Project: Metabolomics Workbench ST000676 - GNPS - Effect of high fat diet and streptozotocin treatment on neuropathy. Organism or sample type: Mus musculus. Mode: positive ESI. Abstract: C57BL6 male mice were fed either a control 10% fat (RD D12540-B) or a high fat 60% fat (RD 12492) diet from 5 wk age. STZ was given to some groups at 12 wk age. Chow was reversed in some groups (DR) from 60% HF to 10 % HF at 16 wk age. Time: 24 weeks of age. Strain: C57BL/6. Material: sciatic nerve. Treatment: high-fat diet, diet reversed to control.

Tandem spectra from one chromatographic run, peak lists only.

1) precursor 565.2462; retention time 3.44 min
mz_array = [565.247, 509.179, 453.123, 223.054, 509.202, 279.107, 271.208, 241.060, 279.123, 159.080, 215.140, 335.191, 505.307, 335.162, 521.197, 425.338, 425.313, 335.174, 59.063, 509.155];
intensity_array = [100, 18, 13, 13, 11, 6, 5, 4, 3, 3, 3, 2, 2, 1, 1, 1, 1, 1, 1, 1];

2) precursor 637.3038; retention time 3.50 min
mz_array = [581.248, 353.178, 496.413, 353.193, 581.290, 619.158, 525.184, 469.147, 413.251, 525.170, 297.124, 581.311, 147.113, 628.945, 133.082, 88.113, 393.098, 165.027, 393.079];
intensity_array = [100, 20, 19, 16, 12, 11, 11, 10, 9, 9, 8, 8, 7, 7, 6, 6, 5, 5, 5];

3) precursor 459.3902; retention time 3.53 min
mz_array = [301.140, 69.046, 59.063, 442.325, 86.064, 59.074];
intensity_array = [100, 13, 13, 4, 3, 2];

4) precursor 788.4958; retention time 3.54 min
mz_array = [603.534, 184.073, 397.278, 398.305, 352.282, 753.578, 59.061];
intensity_array = [100, 24, 5, 4, 3, 2, 2];

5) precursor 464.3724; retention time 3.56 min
mz_array = [464.377, 74.098, 341.022, 429.094, 404.260, 423.328, 292.293, 447.100, 429.078, 446.309, 223.064, 310.316, 447.293, 447.388, 165.091, 446.328, 429.236, 429.397, 401.289, 429.110, 429.255, 381.969, 165.081];
intensity_array = [100, 60, 9, 9, 8, 8, 7, 6, 5, 4, 4, 3, 3, 3, 2, 2, 2, 2, 2, 1, 1, 1, 1];

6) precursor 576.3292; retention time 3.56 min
mz_array = [576.334, 531.275, 119.085, 397.200, 133.066, 411.181, 281.169, 243.099, 149.024, 280.166, 279.120, 413.286, 397.221];
intensity_array = [100, 84, 19, 14, 7, 5, 5, 4, 4, 3, 3, 2, 2];

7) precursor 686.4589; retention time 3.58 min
mz_array = [391.281, 279.158, 149.023, 686.458, 205.086, 167.034, 408.314, 261.152, 113.131];
intensity_array = [100, 34, 23, 10, 7, 7, 5, 3, 2];

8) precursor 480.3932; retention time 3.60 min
mz_array = [480.400, 88.113, 339.290, 463.398, 89.116, 167.993, 462.261, 462.239, 427.352, 239.148, 133.086, 420.250, 338.197, 177.111, 420.849, 89.061, 338.238, 207.033, 90.091, 445.406, 109.100, 297.082, 445.339, 445.364, 392.291, 90.114, 478.779, 95.085];
intensity_array = [100, 38, 25, 23, 17, 7, 6, 4, 3, 3, 2, 2, 2, 2, 2, 1, 1, 1, 1, 1, 1, 1, 1, 1, 1, 1, 1, 1];

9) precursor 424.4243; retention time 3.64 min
mz_array = [424.426, 381.383, 323.227, 338.344, 70.066, 239.148, 367.364, 407.331, 336.322, 133.084, 383.242, 407.276, 407.362, 407.318, 89.061, 137.130, 406.379];
intensity_array = [100, 27, 12, 8, 8, 8, 5, 5, 4, 2, 2, 2, 1, 1, 1, 1, 1];

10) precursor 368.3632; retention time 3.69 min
mz_array = [368.363, 59.063, 88.114, 89.115, 351.233, 310.310, 323.313, 266.974, 90.121, 102.088, 333.228, 239.148, 309.281, 149.026, 102.137, 245.904, 105.063, 90.092, 351.297, 350.237, 333.201, 326.200, 161.135, 275.271, 267.118, 213.173, 194.201, 175.150];
intensity_array = [100, 59, 50, 22, 11, 7, 7, 6, 5, 3, 3, 2, 2, 2, 2, 2, 2, 2, 2, 2, 2, 2, 2, 2, 1, 1, 1, 1];

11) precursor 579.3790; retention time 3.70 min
mz_array = [301.141, 579.382];
intensity_array = [100, 5];

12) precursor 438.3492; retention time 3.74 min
mz_array = [438.350, 397.293, 393.290, 337.242, 421.350, 378.122, 149.023, 150.024, 378.139, 285.167, 421.275, 239.150, 151.028, 378.265, 317.921, 281.166, 403.363, 173.043, 421.374, 392.290, 262.046, 169.031, 415.282, 155.027, 261.044, 397.126, 397.210, 393.322];
intensity_array = [100, 40, 30, 29, 19, 16, 11, 9, 7, 7, 5, 5, 4, 4, 4, 4, 4, 4, 3, 3, 3, 2, 2, 2, 2, 2, 2, 2];

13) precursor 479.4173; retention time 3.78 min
mz_array = [88.113, 89.116, 419.243, 462.351, 413.249];
intensity_array = [100, 27, 4, 3, 2];

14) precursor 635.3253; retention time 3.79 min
mz_array = [635.324, 579.260, 523.200, 467.137, 219.173, 163.111, 361.099, 271.204, 215.144, 241.194, 279.112, 411.077, 335.178, 353.187, 223.048, 575.335, 297.120, 633.308];
intensity_array = [100, 18, 11, 6, 4, 2, 2, 2, 1, 1, 1, 1, 1, 1, 1, 1, 1, 1];

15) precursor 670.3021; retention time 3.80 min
mz_array = [653.281, 653.363, 670.311, 597.226, 541.152, 279.109, 329.098, 653.334, 653.415, 391.317, 652.364, 626.197];
intensity_array = [100, 39, 38, 35, 9, 6, 5, 4, 3, 2, 2, 2];

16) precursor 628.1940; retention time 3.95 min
mz_array = [371.100, 628.194, 355.069, 445.119, 223.063, 429.088, 281.050, 341.016, 267.000, 593.154, 297.082, 611.165, 611.322, 207.032, 241.073, 389.115];
intensity_array = [100, 87, 84, 27, 20, 16, 16, 14, 13, 9, 8, 8, 5, 4, 4, 2];

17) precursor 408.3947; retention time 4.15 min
mz_array = [149.023, 391.284, 167.034, 279.159, 408.391, 261.149, 113.133, 71.087];
intensity_array = [100, 62, 15, 10, 4, 4, 3, 3];

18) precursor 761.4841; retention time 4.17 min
mz_array = [761.482, 219.174, 744.456, 184.073, 179.106, 688.396];
intensity_array = [100, 62, 9, 3, 3, 2];

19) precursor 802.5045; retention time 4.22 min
mz_array = [687.625, 617.512, 785.317, 184.067, 742.346, 59.064, 603.525, 413.267, 411.348, 742.576, 219.175, 393.291, 392.296, 395.297, 740.823, 741.126, 394.297, 784.677, 766.494, 742.174, 740.203, 740.291, 414.278, 393.268, 59.072, 412.266, 785.644, 740.151];
intensity_array = [100, 25, 9, 9, 9, 9, 9, 7, 7, 6, 5, 5, 5, 5, 4, 4, 4, 3, 3, 3, 3, 3, 3, 3, 3, 2, 2, 2];

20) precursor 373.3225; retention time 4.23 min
mz_array = [373.317, 355.320, 271.946, 129.061, 356.094, 130.055, 147.069, 356.123, 243.187, 59.066, 263.231, 133.061, 128.960, 133.094, 131.057, 57.072, 109.066, 356.335, 59.061];
intensity_array = [100, 46, 39, 23, 22, 16, 15, 13, 11, 10, 8, 8, 8, 6, 4, 4, 4, 3, 2];

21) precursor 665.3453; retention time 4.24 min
mz_array = [665.348, 237.162, 119.085, 133.063, 411.181, 279.121, 429.192, 235.148, 441.197, 545.242, 307.117, 550.504, 395.182, 531.277, 131.084, 620.280, 369.231, 522.339, 550.483, 620.310, 605.363, 531.260, 524.436, 301.150, 195.117, 249.120, 624.322, 605.187];
intensity_array = [100, 18, 13, 11, 8, 7, 6, 5, 5, 4, 3, 2, 2, 2, 2, 2, 2, 2, 2, 1, 1, 1, 1, 1, 1, 1, 1, 1];

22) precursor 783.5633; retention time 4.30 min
mz_array = [783.571, 393.298, 413.267, 480.262, 663.545, 184.069, 723.386, 441.217, 724.501, 462.247, 723.852, 119.024, 739.294, 723.488, 723.264, 723.575, 657.237, 498.281, 498.301, 146.977, 415.276, 723.228, 629.524];
intensity_array = [100, 28, 14, 3, 3, 3, 2, 2, 2, 2, 2, 1, 1, 1, 1, 1, 1, 1, 1, 1, 1, 1, 1];

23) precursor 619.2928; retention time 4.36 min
mz_array = [619.292, 589.282, 560.319, 533.232, 563.242, 563.220, 617.323, 117.009, 601.515, 507.182, 602.452, 392.832, 556.902, 480.789, 407.107];
intensity_array = [100, 13, 4, 3, 3, 2, 1, 1, 1, 1, 1, 1, 1, 1, 1];

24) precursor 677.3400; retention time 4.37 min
mz_array = [677.341, 59.064, 371.244, 617.161, 562.493];
intensity_array = [100, 8, 2, 2, 1];

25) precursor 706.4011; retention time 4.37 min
mz_array = [184.072, 706.391, 689.513, 671.410, 521.303, 591.534, 413.268, 88.112, 427.285, 591.552, 316.190, 428.297, 688.528, 301.128, 603.310, 666.162, 603.278, 603.350, 428.279, 689.454, 686.400, 646.370, 591.491, 339.300];
intensity_array = [100, 50, 21, 19, 18, 16, 15, 13, 13, 13, 12, 11, 11, 9, 9, 8, 8, 6, 6, 4, 4, 4, 4, 3];

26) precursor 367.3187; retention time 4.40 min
mz_array = [88.113, 367.317, 89.116, 322.311, 280.097];
intensity_array = [100, 45, 35, 10, 3];

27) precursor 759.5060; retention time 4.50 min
mz_array = [759.503, 219.173, 184.073, 177.126, 605.545, 742.507, 266.979, 662.100, 742.442, 718.178, 139.128, 741.565, 661.624, 697.271, 605.583, 657.125, 421.838, 266.995, 369.268, 299.063, 501.353, 757.073, 742.465, 661.653, 282.050, 266.959, 463.303, 203.137];
intensity_array = [100, 45, 24, 13, 13, 9, 8, 7, 6, 5, 4, 4, 3, 3, 3, 2, 2, 2, 2, 2, 2, 1, 1, 1, 1, 1, 1, 1];

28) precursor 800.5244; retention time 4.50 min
mz_array = [800.519, 392.291, 393.293, 391.282, 685.600, 744.429, 391.296, 782.579, 149.024, 280.157, 279.174, 744.488, 720.531, 150.023, 782.658, 489.258, 783.559, 219.174, 167.035, 582.347, 269.237, 462.272, 235.166, 279.147, 409.323, 741.485, 184.067, 685.622];
intensity_array = [100, 53, 29, 11, 11, 10, 10, 9, 9, 6, 5, 3, 3, 3, 3, 2, 2, 2, 2, 2, 2, 2, 2, 2, 2, 2, 2, 1];

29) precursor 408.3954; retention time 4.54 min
mz_array = [149.023, 391.284, 167.033, 279.159, 408.392, 261.149, 113.133, 71.087];
intensity_array = [100, 71, 15, 12, 8, 4, 3, 3];

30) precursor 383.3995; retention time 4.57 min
mz_array = [383.399, 301.141, 338.342, 309.322, 323.219, 95.090, 365.302, 365.326, 247.241, 81.072];
intensity_array = [100, 98, 8, 4, 3, 3, 2, 2, 2, 2];
